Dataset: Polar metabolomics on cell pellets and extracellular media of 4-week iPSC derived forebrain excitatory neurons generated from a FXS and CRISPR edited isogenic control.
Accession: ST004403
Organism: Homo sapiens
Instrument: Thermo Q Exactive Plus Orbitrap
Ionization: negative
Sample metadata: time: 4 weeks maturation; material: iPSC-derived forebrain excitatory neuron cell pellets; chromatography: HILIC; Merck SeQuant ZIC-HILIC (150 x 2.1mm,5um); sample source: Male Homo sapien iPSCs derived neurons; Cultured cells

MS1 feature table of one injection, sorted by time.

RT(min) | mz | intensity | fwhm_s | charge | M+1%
15.05 | 76.003 | 1.1e5 | 9 | - | -
15.05 | 225.089 | 1.0e5 | 10 | 1 | 4
15.05 | 162.078 | 9.6e4 | 12 | - | -
15.05 | 165.077 | 9.6e4 | 32 | - | -
15.05 | 232.084 | 9.2e4 | 10 | - | -
15.05 | 118.004 | 9.1e4 | 9 | - | -
15.05 | 199.073 | 8.8e4 | 9 | - | -
15.05 | 230.105 | 8.3e4 | 10 | - | -
15.05 | 241.084 | 8.1e4 | 11 | 1 | 4
15.05 | 243.100 | 8.1e4 | 7 | - | -
15.05 | 207.088 | 8.0e4 | 10 | - | -
15.05 | 97.003 | 7.8e4 | 9 | - | -
15.05 | 148.062 | 7.6e4 | 10 | - | -
15.05 | 255.100 | 7.6e4 | 11 | - | -
15.05 | 244.084 | 7.6e4 | 9 | - | -
15.05 | 155.036 | 7.4e4 | 9 | - | -
15.05 | 94.040 | 7.3e4 | 20 | - | -
15.05 | 229.084 | 7.3e4 | 10 | - | -
15.05 | 84.027 | 7.0e4 | 23 | - | -
15.05 | 240.089 | 6.7e4 | 10 | - | -
15.05 | 117.045 | 6.5e4 | 32 | - | -
15.05 | 79.029 | 6.4e4 | 12 | - | -
15.07 | 115.050 | 1.0e5 | 42 | - | -
15.07 | 104.024 | 9.5e4 | 10 | - | -
15.07 | 115.014 | 7.9e4 | 9 | - | -
15.07 | 109.003 | 5.8e4 | 7 | - | -
15.10 | 131.070 | 7.7e4 | 233 | - | -
15.12 | 213.149 | 5.7e4 | 44 | - | -
15.15 | 90.970 | 2.3e5 | 330 | - | -
15.17 | 328.926 | 1.1e5 | 93 | 1 | 18
15.20 | 406.903 | 8.3e4 | 105 | - | -
15.20 | 250.948 | 7.9e4 | 102 | - | -
15.22 | 172.970 | 6.3e4 | 124 | - | -
15.29 | 117.020 | 1.3e5 | 9 | - | -
15.29 | 104.024 | 1.2e5 | 13 | - | -
15.29 | 241.084 | 9.2e4 | 11 | - | -
15.29 | 182.056 | 8.2e4 | 19 | - | -
15.29 | 229.084 | 7.7e4 | 4 | - | -
15.29 | 169.051 | 7.4e4 | 15 | - | -
15.29 | 219.088 | 6.6e4 | 28 | - | -
15.29 | 237.089 | 6.5e4 | 17 | - | -
15.29 | 215.093 | 6.4e4 | 17 | - | -
15.29 | 127.014 | 6.1e4 | 41 | - | -
15.29 | 167.045 | 6.0e4 | 22 | - | -
15.29 | 192.077 | 5.8e4 | 7 | - | -
15.29 | 162.055 | 5.6e4 | 195 | - | -
15.32 | 154.086 | 1.1e5 | 370 | - | -
15.32 | 109.076 | 6.0e4 | 36 | - | -
15.32 | 314.886 | 5.5e4 | 79 | - | -
15.32 | 176.071 | 5.5e4 | 96 | - | -
15.34 | 254.919 | 7.0e4 | 74 | - | -
15.36 | 123.030 | 6.5e4 | 17 | - | -
15.36 | 72.992 | 5.7e4 | 16 | - | -
15.39 | 105.018 | 6.5e4 | 76 | - | -
15.39 | 84.019 | 5.8e4 | 10 | - | -
15.41 | 74.992 | 1.9e5 | 89 | - | -
15.41 | 240.871 | 1.3e5 | 225 | - | -
15.44 | 156.942 | 8.9e4 | 175 | - | -
15.46 | 94.003 | 1.4e5 | 15 | - | -
15.46 | 76.003 | 7.7e4 | 12 | - | -
15.46 | 168.041 | 6.2e4 | 19 | - | -
15.49 | 149.060 | 5.7e4 | 58 | - | -
15.49 | 128.071 | 5.5e4 | 48 | - | -
15.53 | 208.097 | 5.7e4 | 70 | - | -
15.56 | 136.051 | 4.7e5 | 7 | - | -
15.58 | 159.102 | 6.1e4 | 188 | - | -
15.66 | 117.055 | 9.4e4 | 423 | - | -
15.66 | 234.872 | 9.3e4 | 95 | - | -
15.66 | 236.870 | 5.9e4 | 70 | - | -
15.73 | 104.024 | 7.3e4 | 6 | - | -
15.73 | 84.019 | 6.2e4 | 6 | - | -
15.83 | 228.089 | 2.1e5 | 3 | - | -
15.83 | 180.957 | 1.6e5 | 180 | - | -
15.83 | 225.089 | 1.6e5 | 3 | - | -
15.83 | 230.105 | 1.3e5 | 3 | - | -
15.83 | 226.073 | 1.3e5 | 3 | - | -
15.83 | 241.084 | 1.3e5 | 3 | - | -
15.83 | 232.084 | 1.3e5 | 3 | - | -
15.83 | 107.037 | 1.2e5 | 6 | - | -
15.83 | 229.084 | 1.1e5 | 4 | - | -
15.83 | 255.100 | 1.1e5 | 3 | - | -
15.83 | 240.089 | 9.7e4 | 3 | - | -
15.83 | 243.100 | 9.7e4 | 3 | - | -
15.83 | 237.089 | 9.6e4 | 3 | - | -
15.83 | 237.871 | 9.5e4 | 89 | - | -
15.83 | 215.093 | 9.3e4 | 6 | - | -
15.83 | 244.084 | 9.1e4 | 3 | - | -
15.83 | 246.100 | 8.8e4 | 3 | - | -
15.83 | 230.068 | 8.8e4 | 3 | - | -
15.83 | 212.057 | 8.7e4 | 4 | - | -
15.83 | 242.105 | 8.5e4 | 3 | - | -
15.83 | 220.084 | 8.3e4 | 3 | - | -
15.83 | 188.094 | 8.3e4 | 15 | - | -
15.83 | 269.116 | 8.1e4 | 3 | - | -
15.83 | 253.085 | 7.6e4 | 4 | - | -
15.83 | 224.094 | 7.2e4 | 3 | - | -
15.83 | 258.100 | 7.2e4 | 3 | - | -
15.83 | 256.084 | 7.2e4 | 4 | - | -
15.83 | 223.074 | 7.2e4 | 3 | - | -
15.83 | 182.056 | 7.1e4 | 20 | - | -
